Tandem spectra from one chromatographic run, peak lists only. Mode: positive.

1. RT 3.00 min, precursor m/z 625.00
peak_mz height
70.0653 15
120.0813 14
121.0885 57
134.0966 24
136.0750 19
138.0551 15
148.0397 30
148.1118 22
160.0399 15
169.0771 28
174.0552 22
175.1190 32
182.0605 14
200.0711 68
218.0818 15
222.1494 70
245.0929 22
246.0772 49
251.0922 18
305.1250 100
306.1288 16
393.2467 14

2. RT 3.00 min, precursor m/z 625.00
peak_mz height
70.0657 28
91.0546 29
120.0810 25
121.0886 85
134.0971 40
136.0757 52
138.0558 27
148.0405 28
148.1121 36
169.0777 45
175.1190 67
200.0713 58
201.0473 24
222.1497 100
246.0780 45
251.0921 40
279.0944 24
305.1269 96
319.1374 24
393.2467 30
400.1581 28
503.2501 23

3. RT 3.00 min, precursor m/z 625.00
peak_mz height
70.0658 43
91.0544 49
114.0974 32
120.0815 40
121.0889 95
134.0966 43
136.0754 84
138.0556 37
158.0952 35
169.0771 48
175.1190 100
188.1438 33
200.0707 38
201.0476 38
222.1489 86
251.0925 59
279.0952 41
305.1267 58
319.1372 44
393.2477 59
400.1579 49
503.2500 42

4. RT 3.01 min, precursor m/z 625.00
peak_mz height
70.0655 42
91.0544 50
110.0698 30
120.0810 44
121.0891 60
136.0760 74
138.0556 33
156.0777 32
158.0952 38
169.0771 28
175.1186 100
188.1439 46
201.0481 32
222.1495 39
251.0920 66
279.0954 37
305.1559 38
319.1375 49
393.2471 63
400.1577 58
425.2042 35
503.2497 49

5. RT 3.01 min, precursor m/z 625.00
peak_mz height
70.0654 42
77.0387 33
91.0546 44
120.0810 44
121.0890 45
130.0513 44
136.0751 51
138.0549 34
156.0779 31
158.0947 35
159.1037 32
175.1189 100
177.0551 34
188.1439 47
201.0481 37
251.0921 61
279.0945 40
305.1575 47
319.1371 49
393.2469 64
400.1580 67
503.2508 47

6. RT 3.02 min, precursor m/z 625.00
peak_mz height
70.0654 39
77.0390 49
84.0449 36
91.0542 35
106.0656 49
120.0805 35
130.0509 70
136.0761 38
138.0556 46
156.0779 35
158.0951 36
175.1189 100
177.0545 38
188.1433 49
201.0479 43
251.0919 71
279.0948 48
305.1568 63
319.1384 56
393.2470 67
400.1582 78
503.2504 47

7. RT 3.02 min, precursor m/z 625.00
peak_mz height
70.0656 34
77.0389 61
79.0545 39
84.0447 53
91.0544 34
100.1126 35
106.0658 75
120.0817 34
130.0516 100
138.0551 48
175.1190 93
177.0554 37
188.1437 45
201.0486 32
212.1282 34
251.0923 68
279.0943 33
305.1575 72
319.1377 49
393.2469 70
400.1585 91
503.2508 42

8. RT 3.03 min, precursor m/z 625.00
peak_mz height
55.0544 16
70.0651 46
77.0389 100
79.0545 71
83.0858 20
84.0447 71
84.9607 16
86.0967 16
91.0544 16
100.1124 32
106.0654 73
124.0763 21
130.0506 53
138.0556 21
175.1195 28
188.1447 14
212.1288 19
251.0928 18
305.1573 28
319.1381 14
393.2483 20
400.1592 31

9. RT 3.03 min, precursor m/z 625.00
peak_mz height
77.0389 70
79.0545 42
84.0447 51
100.1126 38
106.0656 100
120.0815 15
124.0763 34
130.0506 93
138.0553 27
175.1189 42
188.1435 24
201.0485 16
212.1290 38
229.1547 21
251.0920 25
279.0945 15
305.1578 52
319.1381 22
393.2475 33
395.1924 23
400.1580 50
503.2511 23

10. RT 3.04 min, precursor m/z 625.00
peak_mz height
77.0389 67
79.0546 43
84.0448 46
100.1123 32
106.0654 100
124.0762 35
130.0506 82
138.0555 15
175.1193 27
188.1437 17
201.0482 12
212.1287 35
229.1545 17
251.0928 16
265.0717 17
279.0954 11
305.1575 44
319.1377 15
393.2472 25
395.1920 29
400.1584 31
503.2502 15

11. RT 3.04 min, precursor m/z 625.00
peak_mz height
77.0389 68
79.0546 42
83.0859 9
84.0447 42
100.1125 30
106.0654 100
124.0763 36
130.0506 77
175.1189 19
188.1430 14
201.0487 9
212.1284 34
219.0665 9
229.1545 16
251.0927 11
265.0719 14
305.1574 41
319.1372 12
393.2472 20
395.1930 24
400.1584 18
503.2507 12

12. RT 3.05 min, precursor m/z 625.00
peak_mz height
77.0388 64
79.0544 41
83.0860 8
84.0447 39
100.1121 27
106.0652 100
107.0692 8
124.0759 33
130.0501 70
175.1187 16
183.1489 8
188.1434 10
212.1281 29
229.1547 15
251.0919 8
265.0715 8
305.1569 37
319.1376 10
393.2470 15
395.1927 15
400.1564 10
503.2490 10

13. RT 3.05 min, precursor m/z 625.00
peak_mz height
77.0389 64
79.0546 38
83.0855 7
84.0448 37
85.0295 6
100.1124 27
106.0656 100
107.0686 7
124.0761 34
130.0504 66
175.1191 13
183.1495 7
212.1284 29
229.1546 15
251.0922 8
305.1577 38
306.1645 7
319.1385 9
393.2475 13
395.1935 8
499.2407 7
503.2507 9

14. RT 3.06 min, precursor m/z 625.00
peak_mz height
77.0391 65
79.0546 38
83.0861 7
84.0448 36
85.0291 6
100.1123 26
106.0656 100
107.0695 8
124.0761 33
130.0502 64
175.1194 13
183.1493 7
212.1286 28
229.1547 14
251.0928 8
305.1576 41
306.1634 7
319.1393 7
393.2482 13
425.2040 6
499.2403 7
503.2505 10

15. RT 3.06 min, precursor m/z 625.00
peak_mz height
77.0390 65
79.0546 40
83.0861 7
84.0447 36
85.0293 6
100.1127 25
106.0656 100
107.0694 8
124.0762 34
130.0504 64
175.1190 14
183.1500 7
201.0489 6
212.1286 28
229.1549 14
251.0927 7
305.1572 46
306.1625 7
319.1391 6
393.2474 11
425.2035 7
503.2502 10

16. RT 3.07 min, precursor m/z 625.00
peak_mz height
77.0390 65
79.0546 40
83.0858 7
84.0447 39
85.0292 6
100.1125 27
106.0656 100
107.0690 8
120.0810 6
124.0764 34
130.0504 65
175.1189 14
183.1501 8
201.0473 6
212.1288 30
229.1547 14
251.0927 9
305.1575 52
306.1635 8
393.2468 12
425.2034 9
503.2505 11

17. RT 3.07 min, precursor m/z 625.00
peak_mz height
77.0389 65
79.0546 40
83.0859 8
84.0447 41
85.0290 7
91.0545 6
100.1124 30
106.0655 100
107.0694 7
120.0815 7
124.0763 34
130.0505 73
175.1192 14
183.1502 7
212.1284 30
229.1551 16
251.0920 9
305.1577 59
306.1631 9
393.2467 12
425.2042 10
503.2506 13

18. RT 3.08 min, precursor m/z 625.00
peak_mz height
77.0389 65
79.0546 40
83.0859 9
84.0448 45
85.0288 7
100.1125 33
106.0655 100
107.0690 8
120.0809 6
124.0760 34
130.0506 82
175.1194 13
183.1499 10
212.1286 35
221.0817 6
229.1551 20
251.0922 9
305.1578 61
306.1632 8
393.2473 12
425.2040 11
503.2510 14

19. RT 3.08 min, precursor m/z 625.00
peak_mz height
77.0390 65
79.0546 40
83.0857 10
84.0447 53
85.0294 10
100.1127 35
102.0556 7
106.0657 100
107.0693 8
120.0817 7
124.0764 35
130.0504 93
175.1190 14
183.1499 10
212.1289 40
229.1545 21
251.0923 9
305.1578 59
306.1625 9
393.2466 11
425.2043 14
503.2507 14

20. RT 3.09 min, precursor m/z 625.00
peak_mz height
55.0545 9
70.0650 7
77.0389 100
78.0419 7
79.0545 72
80.0563 5
83.0857 16
84.0446 71
85.0289 10
100.1125 31
102.0554 6
106.0654 81
107.0689 6
124.0762 22
130.0504 52
175.1198 6
183.1497 5
212.1289 21
229.1551 9
305.1582 24
425.2046 9
503.2517 5

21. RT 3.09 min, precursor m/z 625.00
peak_mz height
77.0390 68
79.0545 40
83.0858 9
84.0448 44
85.0292 8
100.1124 31
106.0654 100
107.0693 8
124.0760 33
130.0503 80
175.1191 10
183.1498 8
212.1286 34
229.1552 17
251.0922 6
305.1576 44
306.1633 7
336.1796 15
337.1855 7
393.2470 8
425.2036 27
503.2501 13

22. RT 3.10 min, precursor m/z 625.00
peak_mz height
77.0390 67
79.0547 41
83.0860 7
84.0448 34
85.0294 6
100.1125 24
106.0657 100
107.0691 8
124.0762 34
130.0504 62
175.1191 9
183.1498 6
212.1287 26
229.1548 14
305.1577 42
306.1627 6
336.1796 13
337.1859 7
393.2475 8
425.2040 27
426.2061 6
503.2508 12

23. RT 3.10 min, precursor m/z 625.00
peak_mz height
77.0388 64
79.0546 40
84.0446 26
100.1122 18
106.0655 100
107.0686 8
120.0815 7
124.0761 33
130.0504 47
175.1189 9
212.1284 21
229.1548 11
251.0922 6
305.1577 49
306.1633 8
319.1377 5
336.1793 12
337.1864 6
393.2469 9
425.2034 23
426.2067 5
503.2506 14

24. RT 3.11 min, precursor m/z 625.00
peak_mz height
77.0389 63
79.0545 39
84.0447 21
91.0543 5
100.1123 15
106.0654 100
107.0687 8
120.0812 9
124.0760 33
130.0506 39
175.1194 12
207.0669 5
212.1283 17
229.1546 8
251.0922 9
305.1574 66
306.1628 11
319.1375 7
336.1795 9
393.2472 13
425.2035 19
503.2508 19

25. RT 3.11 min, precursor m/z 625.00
peak_mz height
77.0389 56
79.0546 34
84.0447 16
100.1123 12
106.0655 83
107.0697 7
116.0706 8
120.0813 14
124.0762 29
130.0507 32
175.1195 17
186.0550 10
212.1284 13
229.1552 8
251.0916 13
305.1576 100
306.1635 16
319.1373 9
393.2468 21
425.2040 15
503.2510 31
504.2550 8

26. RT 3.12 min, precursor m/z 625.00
peak_mz height
70.0656 7
77.0391 29
79.0546 17
84.0449 9
91.0545 6
100.1122 7
106.0656 40
116.0710 8
120.0812 16
124.0764 14
130.0515 18
175.1194 15
186.0555 15
212.1293 7
251.0925 13
305.1579 100
306.1633 16
319.1373 10
393.2473 21
425.2040 6
503.2512 31
504.2534 8

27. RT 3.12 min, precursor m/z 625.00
peak_mz height
70.0654 6
77.0388 13
79.0547 8
91.0545 6
106.0654 19
116.0703 9
120.0812 17
121.0886 8
124.0764 7
130.0510 10
175.1188 15
186.0551 18
201.0480 6
251.0921 13
305.1578 100
306.1629 15
319.1371 15
393.2479 22
503.2508 32
504.2541 8
551.2722 8
612.2914 7

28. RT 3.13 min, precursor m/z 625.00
peak_mz height
70.0656 7
77.0391 9
91.0546 7
106.0655 9
116.0705 9
120.0810 18
121.0890 8
122.0966 6
130.0510 7
162.0381 6
175.1190 16
186.0554 15
251.0918 13
261.1317 6
305.1574 100
306.1631 16
319.1368 23
393.2474 25
503.2507 35
504.2531 9
551.2724 12
612.2910 9

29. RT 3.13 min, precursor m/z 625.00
peak_mz height
70.0654 6
77.0393 6
91.0547 6
106.0657 6
116.0709 10
120.0814 18
121.0888 9
122.0970 7
130.0508 6
162.0374 6
175.1191 14
186.0554 11
251.0918 12
261.1314 6
305.1579 100
306.1631 16
319.1372 24
393.2476 26
503.2506 33
504.2527 9
551.2725 11
612.2916 6

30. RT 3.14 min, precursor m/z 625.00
peak_mz height
70.0654 5
91.0543 5
116.0703 7
120.0814 15
121.0883 7
122.0968 6
162.0380 6
175.1192 11
177.0552 4
186.0550 5
195.0666 5
251.0919 8
261.1312 5
305.1578 100
306.1627 16
319.1372 16
393.2476 27
394.2508 5
503.2507 26
504.2536 7
551.2725 6
598.2770 8

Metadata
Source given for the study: cover crops
Study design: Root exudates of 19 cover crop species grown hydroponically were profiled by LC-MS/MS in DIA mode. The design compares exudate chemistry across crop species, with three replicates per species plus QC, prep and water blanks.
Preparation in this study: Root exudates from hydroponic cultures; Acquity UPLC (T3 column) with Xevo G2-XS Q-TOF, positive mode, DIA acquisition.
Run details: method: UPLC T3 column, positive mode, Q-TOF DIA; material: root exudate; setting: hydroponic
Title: CoverCrop RootExudates LCMS/MS DIA
Tags: cover crops, root exudates
Accession: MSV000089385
